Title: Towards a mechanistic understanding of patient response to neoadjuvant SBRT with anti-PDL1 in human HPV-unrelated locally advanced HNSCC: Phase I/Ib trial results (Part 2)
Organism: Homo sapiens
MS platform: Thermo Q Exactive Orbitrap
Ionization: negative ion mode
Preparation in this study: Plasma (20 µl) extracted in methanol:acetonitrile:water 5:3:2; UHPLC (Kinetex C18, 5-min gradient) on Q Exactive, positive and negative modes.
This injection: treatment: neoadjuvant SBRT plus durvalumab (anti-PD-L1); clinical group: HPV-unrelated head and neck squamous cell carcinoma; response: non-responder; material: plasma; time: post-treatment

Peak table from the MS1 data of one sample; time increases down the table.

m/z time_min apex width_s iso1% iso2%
94.040 3.32 8.0e4 39 - -
173.057 3.32 8.0e4 36 - -
164.045 3.32 7.8e4 33 - -
204.052 3.32 7.7e4 43 - -
115.029 3.32 7.6e4 44 - -
131.043 3.32 7.4e4 46 - -
156.019 3.32 7.3e4 37 - -
215.032 3.32 7.1e4 25 - -
77.013 3.32 7.1e4 41 - -
118.014 3.32 7.0e4 41 - -
105.008 3.32 6.9e4 32 - -
216.052 3.32 6.8e4 43 - -
139.025 3.32 6.6e4 11 - -
188.020 3.32 6.3e4 36 - -
226.084 3.32 6.3e4 14 - -
200.021 3.32 5.6e4 36 - -
241.084 3.32 5.6e4 36 - -
209.021 3.32 5.3e4 27 - -
140.009 3.32 5.2e4 8 - -
201.088 3.32 5.1e4 36 - -
173.009 3.32 4.8e4 33 - -
266.079 3.32 4.7e4 35 - -
75.007 3.32 4.6e4 36 - -
121.059 3.32 4.2e4 34 - -
145.998 3.32 4.1e4 37 - -
96.031 3.32 3.9e4 42 - -
189.052 3.32 3.8e4 36 - -
126.008 3.32 3.6e4 33 - -
134.018 3.32 3.3e4 16 - -
203.068 3.32 3.2e4 12 - -
162.017 3.32 3.1e4 53 - -
139.014 3.32 3.0e4 3 - -
179.020 3.32 2.5e4 3 - -
164.057 3.32 2.3e4 17 - -
184.045 3.32 2.2e4 4 - -
192.052 3.35 2.1e4 4 - -
103.029 3.36 1.9e4 4 - -
265.095 3.37 2.2e4 3 - -
235.048 3.37 2.2e4 3 - -
274.085 3.39 2.3e4 3 - -
120.032 3.39 2.2e4 3 - -
142.022 3.40 8.6e4 32 - -
127.016 3.40 2.6e4 11 - -
214.060 3.40 2.3e4 6 - -
104.000 3.40 2.1e4 3 - -
145.027 3.40 8.7e4 51 - -
90.016 3.40 2.1e4 4 - -
88.005 3.40 1.9e4 2 - -
238.073 3.42 2.2e4 8 - -
291.075 3.42 2.1e4 5 - -
146.071 3.42 1.2e5 53 - -
161.082 3.42 1.2e5 50 - -
227.104 3.42 6.0e4 20 - -
295.264 3.42 4.1e4 2 - -
253.084 3.42 4.0e4 43 - -
365.218 3.42 3.8e4 11 - -
253.809 3.42 3.0e4 19 - -
277.059 3.42 2.2e4 8 - -
229.047 3.43 5.8e4 36 - -
187.045 3.43 3.8e4 42 - -
227.032 3.43 3.5e4 36 - -
197.082 3.43 3.2e4 49 - -
157.027 3.43 3.0e4 12 - -
173.070 3.43 2.8e4 14 - -
217.047 3.43 2.5e4 3 - -
255.100 3.43 2.4e4 4 - -
125.054 3.43 2.4e4 4 - -
175.037 3.43 2.5e4 5 - -
199.081 3.44 2.0e4 5 - -
121.028 3.46 6.2e4 5 - -
127.016 3.48 2.6e4 5 - -
365.264 3.49 1.1e5 6 - -
200.093 3.49 1.1e5 20 - -
509.361 3.49 6.3e4 16 - -
205.072 3.49 6.3e4 33 - -
176.020 3.49 6.2e4 21 - -
288.778 3.49 5.1e4 20 - -
178.061 3.49 4.6e4 14 - -
266.116 3.49 4.3e4 21 - -
325.184 3.49 4.2e4 29 - -
840.576 3.49 3.9e4 16 - -
367.261 3.49 3.8e4 18 - -
265.148 3.49 3.4e4 6 - -
174.066 3.49 3.3e4 52 - -
218.068 3.49 3.2e4 36 - -
291.111 3.49 3.0e4 7 - -
149.082 3.49 2.8e4 21 - -
114.018 3.49 2.7e4 16 - -
148.070 3.49 2.7e4 25 - -
278.116 3.49 2.5e4 9 - -
179.020 3.49 2.5e4 6 - -
176.093 3.49 2.5e4 5 - -
109.003 3.49 1.9e5 31 - -
98.023 3.49 1.8e5 8 - -
82.016 3.49 1.5e5 21 - -
121.998 3.49 1.3e5 8 - -
107.036 3.49 1.2e5 42 - -
132.006 3.49 1.1e5 51 - -
98.035 3.49 1.0e5 8 - -
106.016 3.49 8.8e4 37 - -
109.998 3.49 7.6e4 8 - -
148.062 3.49 7.4e4 36 - -
125.034 3.49 6.4e4 40 - -
84.008 3.49 6.4e4 44 - -
100.014 3.49 5.4e4 9 - -
109.022 3.49 5.3e4 8 - -
152.045 3.49 5.0e4 34 - -
165.077 3.49 4.4e4 36 - -
583.256 3.49 4.0e4 2 - -
100.003 3.49 3.2e4 7 - -
164.057 3.49 2.9e4 6 - -
189.060 3.49 2.7e4 3 - -
160.910 3.49 2.7e4 12 - -
152.009 3.49 2.5e4 4 - -
842.590 3.49 2.4e4 3 - -
92.032 3.50 3.8e4 40 - -
212.093 3.50 7.7e4 50 - -
239.105 3.50 5.6e4 20 - -
802.560 3.50 2.9e4 6 - -
213.041 3.50 2.5e4 13 - -
279.075 3.50 2.2e4 3 - -
185.046 3.51 1.8e5 36 - -
221.057 3.51 1.7e5 36 - -
154.027 3.51 1.4e5 15 - -
202.073 3.51 1.0e5 50 - -
210.041 3.51 1.0e5 50 - -
222.078 3.51 4.4e4 37 - -
224.093 3.51 3.8e4 36 - -
275.080 3.51 3.7e4 22 - -
255.063 3.51 2.8e4 17 - -
211.049 3.51 2.8e4 16 - -
231.042 3.51 2.7e4 2 - -
174.005 3.51 2.5e4 7 - -
181.015 3.51 2.4e4 4 - -
265.059 3.51 2.4e4 3 - -
262.048 3.51 2.1e4 3 - -
170.071 3.51 2.0e4 5 - -
165.004 3.52 4.6e4 31 - -
138.066 3.52 9.5e4 20 - -
93.027 3.52 8.3e4 36 - -
115.013 3.52 8.1e4 8 - -
137.022 3.52 4.8e4 26 - -
105.027 3.52 4.6e4 33 - -
113.034 3.52 3.4e4 36 - -
243.100 3.52 3.3e4 19 - -
124.027 3.52 2.3e4 23 - -
173.029 3.52 2.2e4 6 - -
134.011 3.52 2.0e4 3 - -
136.998 3.55 1.8e4 3 - -
197.070 3.56 2.0e4 2 - -
85.003 3.56 4.4e4 36 - -
122.054 3.56 2.5e4 13 - -
90.016 3.56 2.0e4 4 - -
172.014 3.56 1.9e4 3 - -
186.053 3.56 1.9e4 6 - -
120.032 3.57 1.9e4 3 - -
127.016 3.58 3.0e4 7 - -
88.005 3.58 2.8e4 6 - -
230.068 3.58 2.6e4 11 - -
141.029 3.58 2.2e4 3 - -
147.019 3.59 3.3e4 16 - -
231.042 3.59 2.0e4 3 - -
172.069 3.60 3.3e4 4 - -
134.018 3.60 2.5e4 6 - -
164.057 3.60 2.2e4 6 - -
187.098 3.60 2.1e4 5 - -
108.032 3.60 2.5e4 3 - -
239.032 3.60 2.2e4 5 - -
226.061 3.61 2.7e4 2 - -
209.046 3.61 2.5e4 5 - -
237.064 3.61 2.5e4 5 - -
251.080 3.62 2.4e4 6 - -
254.116 3.62 2.0e4 2 - -
188.093 3.65 7.7e4 20 - -
251.105 3.65 3.8e4 33 - -
817.578 3.65 3.6e4 16 - -
511.358 3.65 2.8e4 3 - -
802.560 3.65 2.6e4 5 - -
122.022 3.65 2.6e4 7 - -
287.080 3.65 2.1e4 4 - -
205.026 3.65 2.1e4 4 - -
214.109 3.65 2.1e4 8 - -
127.016 3.65 2.9e4 2 - -
236.032 3.65 2.6e4 6 - -
391.304 3.65 2.4e4 3 - -
792.531 3.66 2.7e4 3 - -
278.116 3.66 2.3e4 9 - -
129.044 3.66 3.2e4 49 - -
157.027 3.66 2.7e4 9 - -
174.017 3.66 2.3e4 10 - -
176.093 3.66 2.2e4 7 - -
168.055 3.66 2.0e4 4 - -
166.040 3.66 1.9e4 6 - -
253.809 3.67 2.7e4 12 - -
198.065 3.67 2.4e4 17 - -
221.045 3.67 2.3e4 7 - -
127.016 3.68 3.7e4 3 - -
106.027 3.68 3.7e4 4 - -
249.053 3.68 3.4e4 13 - -
193.051 3.68 3.4e4 24 - -
